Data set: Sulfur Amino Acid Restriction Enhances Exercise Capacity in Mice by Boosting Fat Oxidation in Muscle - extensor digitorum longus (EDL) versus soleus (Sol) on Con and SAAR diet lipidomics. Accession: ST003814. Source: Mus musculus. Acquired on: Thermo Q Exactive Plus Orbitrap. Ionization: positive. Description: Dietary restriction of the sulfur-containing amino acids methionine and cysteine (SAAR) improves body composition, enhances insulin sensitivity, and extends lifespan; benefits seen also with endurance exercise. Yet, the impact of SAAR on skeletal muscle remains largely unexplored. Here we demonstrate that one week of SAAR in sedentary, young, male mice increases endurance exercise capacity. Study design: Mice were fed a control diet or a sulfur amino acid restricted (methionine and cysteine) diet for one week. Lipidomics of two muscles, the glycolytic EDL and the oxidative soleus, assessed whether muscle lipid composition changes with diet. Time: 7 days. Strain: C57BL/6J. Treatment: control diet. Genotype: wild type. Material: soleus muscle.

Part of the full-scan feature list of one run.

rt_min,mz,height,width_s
6.70,309.169,7.6e5,17
6.70,398.326,7.3e5,14
6.70,311.221,7.1e5,46
6.70,694.400,6.8e5,67
6.70,372.274,5.7e5,78
6.70,326.196,5.4e5,14
6.70,708.416,5.3e5,71
6.70,780.473,5.0e5,49
6.70,842.438,3.8e5,24
6.70,417.211,2.6e5,8
6.73,550.322,2.7e6,66
6.73,698.395,2.1e6,39
6.73,334.185,2.0e6,10
6.73,645.309,1.1e6,23
6.73,696.416,7.8e5,49
6.73,458.274,6.3e5,77
6.73,711.283,4.7e5,24
6.73,618.348,3.5e5,74
6.73,648.358,3.5e5,78
6.73,569.336,3.4e5,8
6.73,766.458,3.2e5,42
6.73,762.390,3.2e5,15
6.75,706.327,2.1e6,25
6.75,668.385,1.6e6,28
6.75,722.431,1.3e6,31
6.75,578.353,1.2e6,71
6.75,652.390,1.1e6,48
6.75,251.127,8.6e5,13
6.75,369.227,7.8e5,42
6.75,316.248,7.8e5,10
6.75,456.295,7.2e5,56
6.75,844.453,6.6e5,35
6.75,468.331,6.4e5,51
6.75,756.401,6.3e5,35
6.75,768.401,5.4e5,41
6.75,624.323,5.4e5,20
6.75,329.174,5.3e5,18
6.75,720.416,5.2e5,69
6.75,634.415,4.9e5,70
6.75,706.400,4.7e5,49
6.75,690.442,4.1e5,63
6.75,704.421,4.0e5,62
6.75,410.274,4.0e5,21
6.75,616.462,4.0e5,15
6.75,365.232,3.6e5,55
6.75,754.458,3.4e5,34
6.75,390.284,3.2e5,11
6.75,738.390,2.9e5,38
6.75,826.479,2.8e5,20
6.77,320.206,1.3e6,10
6.77,412.341,1.0e6,13
6.77,456.331,8.8e5,46
6.77,604.368,6.9e5,83
6.77,678.405,5.9e5,79
6.77,380.227,4.4e5,8
6.77,824.463,3.8e5,38
6.77,646.415,3.8e5,80
6.80,313.237,2.0e6,10
6.80,362.217,2.0e6,11
6.80,358.294,9.0e5,10
6.80,738.426,8.3e5,66
6.80,812.463,6.6e5,51
6.80,386.326,5.6e5,7
6.80,418.222,4.6e5,25
6.80,441.224,4.5e5,23
6.80,676.389,3.9e5,60
6.80,376.269,3.6e5,7
6.80,674.410,2.9e5,21
6.80,556.348,2.8e5,55
6.80,720.452,2.7e5,25
6.82,462.305,1.4e6,15
6.82,323.221,1.3e6,11
6.82,606.384,9.5e5,76
6.82,532.311,9.0e5,90
6.82,682.364,7.3e5,45
6.82,592.332,7.2e5,73
6.82,740.406,6.7e5,49
6.82,419.241,6.5e5,25
6.82,281.210,6.2e5,49
6.82,669.388,4.9e5,24
6.82,459.314,4.3e5,21
6.82,512.358,4.3e5,63
6.82,796.432,4.3e5,58
6.82,764.442,4.3e5,50
6.82,331.154,3.9e5,6
6.82,267.231,3.7e5,6
6.82,868.490,3.4e5,49
6.82,549.347,3.2e5,35
6.82,402.321,2.7e5,22
6.84,504.316,1.3e6,77
6.84,472.326,1.0e6,77
6.84,558.363,9.6e5,45
6.84,770.416,8.6e5,53
6.84,333.167,8.5e5,10
6.84,666.369,7.7e5,62
6.84,255.122,6.8e5,8
6.84,694.364,6.3e5,51
6.84,544.384,4.4e5,88
6.84,722.395,4.2e5,62
6.84,750.426,4.2e5,41
6.84,555.277,4.2e5,77
6.84,511.295,4.0e5,8
6.84,734.432,3.7e5,41
6.84,526.374,3.6e5,66
6.84,533.351,3.5e5,27
6.84,410.289,3.5e5,13
6.84,356.243,3.1e5,7
6.84,664.354,2.9e5,34
6.84,718.437,2.9e5,18
6.84,481.240,2.8e5,32
6.84,593.373,2.8e5,20
6.84,854.510,2.6e5,21
6.84,856.490,2.6e5,17
6.87,754.421,1.0e6,56
6.87,484.326,9.5e5,46
6.87,632.400,8.4e5,48
6.87,293.211,7.3e5,53
6.87,902.495,6.1e5,34
6.87,886.500,4.2e5,37
6.87,884.485,3.8e5,39
6.87,778.458,3.8e5,69
6.87,368.243,3.5e5,49
6.87,349.200,3.5e5,83
6.87,515.246,2.8e5,8
6.89,458.311,1.6e6,46
6.89,648.395,1.6e6,28
6.89,622.379,1.2e6,59
6.89,680.385,1.1e6,71
6.89,272.128,1.1e6,8
6.89,546.363,8.0e5,53
6.89,810.448,4.8e5,59
6.89,572.379,4.5e5,64
6.89,686.395,4.4e5,8
6.89,692.421,4.4e5,70
6.89,384.274,3.9e5,45
6.89,838.479,3.5e5,38
6.89,764.479,3.1e5,35
6.89,607.388,3.1e5,28
6.89,748.447,2.8e5,29
6.89,812.428,2.7e5,13
6.89,808.468,2.6e5,24
6.91,344.279,2.0e6,8
6.91,265.216,1.4e6,23
6.91,430.279,1.1e6,57
6.91,267.195,9.4e5,44
6.91,368.279,9.0e5,11
6.91,636.395,7.9e5,55
6.91,674.504,6.8e5,15
6.91,571.272,6.4e5,69
6.91,620.400,5.5e5,57
6.91,406.258,5.3e5,7
6.91,498.342,4.8e5,80
6.91,514.374,4.8e5,76
6.91,289.179,4.6e5,46
6.91,361.200,4.6e5,8
6.91,794.453,4.3e5,63
6.91,780.437,4.1e5,48
6.91,782.453,3.7e5,50
6.91,460.304,3.6e5,6
6.91,505.320,3.3e5,23
6.91,319.190,3.3e5,48
6.91,381.263,3.0e5,29
6.91,381.227,2.7e5,25
6.94,594.348,1.9e6,25
6.94,532.348,1.4e6,49
6.94,828.458,8.9e5,44
6.94,311.200,8.0e5,10
6.94,351.216,7.5e5,74
6.94,530.368,5.4e5,80
6.94,283.226,5.2e5,20
6.94,604.405,3.6e5,37
6.94,614.389,3.3e5,57
6.94,290.268,3.2e5,7
6.94,524.270,3.1e5,11
6.94,327.180,3.1e5,7
6.94,676.426,3.1e5,56
6.94,503.341,3.0e5,11
6.94,438.321,3.0e5,13
6.94,326.196,2.9e5,6
6.94,866.474,2.6e5,22
6.94,644.400,2.5e5,22
6.94,607.353,2.4e5,22
6.96,736.411,5.3e5,70
6.96,649.399,5.1e5,25
6.96,269.174,4.4e5,24
6.96,378.248,3.9e5,14
6.96,550.286,3.8e5,22
6.96,602.389,3.8e5,67
6.96,694.437,3.6e5,49
6.96,762.463,3.3e5,46
6.96,618.421,3.2e5,60
6.96,445.299,3.0e5,11
6.96,532.384,2.9e5,15
6.96,630.421,2.6e5,21
6.98,279.195,6.4e5,41
6.98,454.352,4.4e5,64
6.98,478.280,4.2e5,17
6.98,351.252,4.0e5,70
6.98,574.395,4.0e5,73
6.98,489.224,3.9e5,11
6.98,419.283,3.2e5,10
6.98,437.258,3.1e5,7
6.98,852.495,3.1e5,38
6.98,578.390,2.9e5,38
6.98,279.159,2.5e5,8
7.01,404.264,2.0e6,23
7.01,500.321,9.6e5,87
7.01,460.326,9.6e5,53
7.01,360.180,9.2e5,8
7.01,486.342,8.6e5,59
7.01,428.336,8.4e5,27
7.01,474.342,7.1e5,48
7.01,426.321,7.0e5,44
7.01,400.305,6.1e5,92
7.01,414.227,5.7e5,7
7.01,412.305,4.9e5,94
7.01,367.247,4.1e5,49
7.01,755.425,3.9e5,42
7.01,468.368,3.8e5,87
7.01,482.347,3.6e5,73
7.01,452.337,3.6e5,43
7.01,454.316,3.5e5,69
7.01,355.247,3.4e5,21
7.01,586.395,3.2e5,56
7.01,558.400,3.2e5,67
7.01,854.474,3.2e5,35
7.01,540.389,3.1e5,64
7.01,496.363,3.1e5,50
7.01,394.331,2.8e5,6
7.01,750.463,2.7e5,14
7.01,255.159,2.7e5,8
7.01,570.364,2.4e5,8
7.01,382.331,2.4e5,6
7.03,383.279,8.1e5,10
7.03,608.327,7.9e5,69
7.03,386.289,7.0e5,31
7.03,500.358,6.8e5,77
7.03,528.353,5.2e5,69
7.03,251.128,4.1e5,8
7.03,690.405,4.0e5,63
7.03,482.384,3.8e5,48
7.03,368.315,3.6e5,17
7.03,409.258,3.6e5,56
7.03,870.469,3.4e5,39
7.03,688.426,3.1e5,59
7.03,836.500,2.6e5,21
7.05,320.206,1.5e6,8
7.05,732.546,1.3e6,14
7.05,456.368,7.3e5,13
7.05,385.221,5.2e5,101
7.05,556.384,4.2e5,62
7.05,518.368,3.7e5,77
7.05,369.263,3.5e5,41
7.05,348.238,3.2e5,13
7.08,458.181,6.8e5,21
7.08,388.305,4.9e5,10
7.08,415.211,3.1e5,6
7.08,570.400,3.1e5,42
7.08,430.258,2.9e5,6
7.10,375.206,1.4e6,7
7.10,271.205,1.4e6,90
7.10,574.358,9.3e5,81
7.10,389.185,9.3e5,10
7.10,253.195,5.8e5,13
7.10,477.335,4.6e5,53
7.10,263.164,3.8e5,53
7.10,392.227,3.2e5,14
7.12,271.169,1.1e6,10
7.12,251.200,7.8e5,84
7.12,365.277,2.8e5,6
7.12,501.325,2.6e5,11
7.12,363.252,2.4e5,8
7.15,575.334,2.4e6,8
7.15,281.174,9.3e5,15
7.15,396.346,9.3e5,10
7.15,370.331,7.7e5,11
7.15,570.378,5.0e5,7
7.15,394.294,4.0e5,14
7.15,910.612,3.5e5,7
7.15,497.235,2.8e5,17
7.17,315.135,1.2e6,10
7.17,342.300,1.1e6,10
7.17,790.588,9.1e5,13
7.17,344.243,5.6e5,32
7.17,384.346,4.4e5,13
7.17,292.234,4.0e5,11
7.17,889.099,2.9e5,13
7.17,465.245,2.6e5,10
7.19,298.346,1.1e6,10
7.19,261.221,7.0e5,21
7.19,496.311,3.9e5,27
7.19,381.164,3.3e5,8
7.22,267.174,1.6e6,10
7.22,305.211,8.8e5,76
7.22,279.191,8.6e5,10
7.22,343.190,6.6e5,10
7.22,304.284,5.5e5,14
7.22,521.316,2.4e5,13
7.24,287.164,1.8e6,10
7.24,363.206,7.2e5,10
7.24,844.572,3.6e5,11
7.24,716.514,3.1e5,7
7.24,361.190,3.1e5,6
7.26,484.254,1.4e6,8
7.26,283.168,1.3e6,11
7.26,365.268,7.0e5,14
7.26,291.195,6.4e5,94
7.26,341.268,4.6e5,27
7.26,332.243,4.5e5,15
7.26,356.221,3.8e5,6
7.26,512.394,3.4e5,83
7.26,410.268,3.3e5,6
7.26,886.464,3.2e5,13
7.26,866.585,3.2e5,10
7.26,822.559,3.1e5,13
7.26,265.158,3.1e5,6
7.26,558.421,3.1e5,8
7.26,604.405,2.9e5,20
7.26,384.253,2.8e5,6
7.26,888.598,2.8e5,10
7.26,801.048,2.7e5,8
7.26,266.154,2.5e5,6
7.26,434.311,2.5e5,15
7.26,562.394,2.5e5,24
7.29,307.226,1.3e6,20
7.29,253.179,1.3e6,11
7.29,414.321,1.1e6,17
7.29,516.316,9.4e5,84
7.29,848.630,6.3e5,11
7.29,484.363,5.3e5,83
7.29,504.352,4.9e5,104
7.29,426.284,4.2e5,38
7.29,778.533,3.1e5,8
7.29,510.379,2.6e5,50
7.29,302.268,2.5e5,17
7.29,395.279,2.4e5,56
7.31,272.295,8.2e5,14
7.31,269.165,7.7e5,8
7.31,281.189,7.3e5,10
7.31,446.290,4.9e5,13
7.31,498.379,4.3e5,77
7.31,357.203,3.5e5,49
7.31,514.395,3.4e5,8
7.31,411.273,3.2e5,34
7.31,756.520,2.4e5,8
7.33,293.247,1.9e6,17
7.33,251.164,1.3e6,20
7.33,313.216,1.3e6,13
7.33,423.214,1.1e6,15
7.33,335.221,1.1e6,77
7.33,363.170,9.4e5,8
7.33,440.373,5.2e5,50
7.33,341.174,3.4e5,13
7.33,327.252,3.1e5,35
7.33,411.310,3.0e5,43
7.33,600.468,2.6e5,7
7.33,540.353,2.5e5,22
7.36,367.284,1.2e6,11
7.36,422.274,5.9e5,14
7.36,379.284,5.1e5,41
7.36,556.442,4.4e5,8
7.36,470.368,3.8e5,11
7.36,660.352,3.8e5,8
7.36,812.427,3.7e5,13
7.36,462.269,3.6e5,15
7.36,349.273,3.6e5,58
7.36,393.262,2.8e5,52
7.36,516.389,2.8e5,64
7.36,452.373,2.4e5,21
7.38,289.216,2.1e6,70
7.38,310.201,1.8e6,8
7.38,381.299,1.0e6,13
7.38,410.326,9.9e5,13
7.38,384.310,8.9e5,15
7.38,408.347,8.3e5,11
7.38,695.449,8.0e5,6
7.38,353.268,7.9e5,35
7.38,394.331,7.9e5,10
7.38,424.342,7.5e5,13
7.38,412.342,7.3e5,18
7.38,448.269,6.9e5,14
7.38,426.357,6.4e5,15
7.38,512.416,5.5e5,10
7.38,472.363,5.0e5,90
7.38,366.300,4.4e5,20
7.38,279.195,4.4e5,24
7.38,369.299,3.5e5,10
7.38,343.224,3.5e5,62
7.38,422.362,3.2e5,14
7.40,339.252,1.6e6,14
7.40,361.234,1.1e6,14
7.40,454.389,1.1e6,11
7.40,400.342,8.1e5,11
7.40,438.357,7.7e5,17
7.40,261.148,7.5e5,8
7.40,356.279,7.4e5,13
7.40,311.258,6.7e5,22
7.40,431.242,6.1e5,14
7.40,303.195,6.0e5,90
7.40,468.389,5.9e5,10
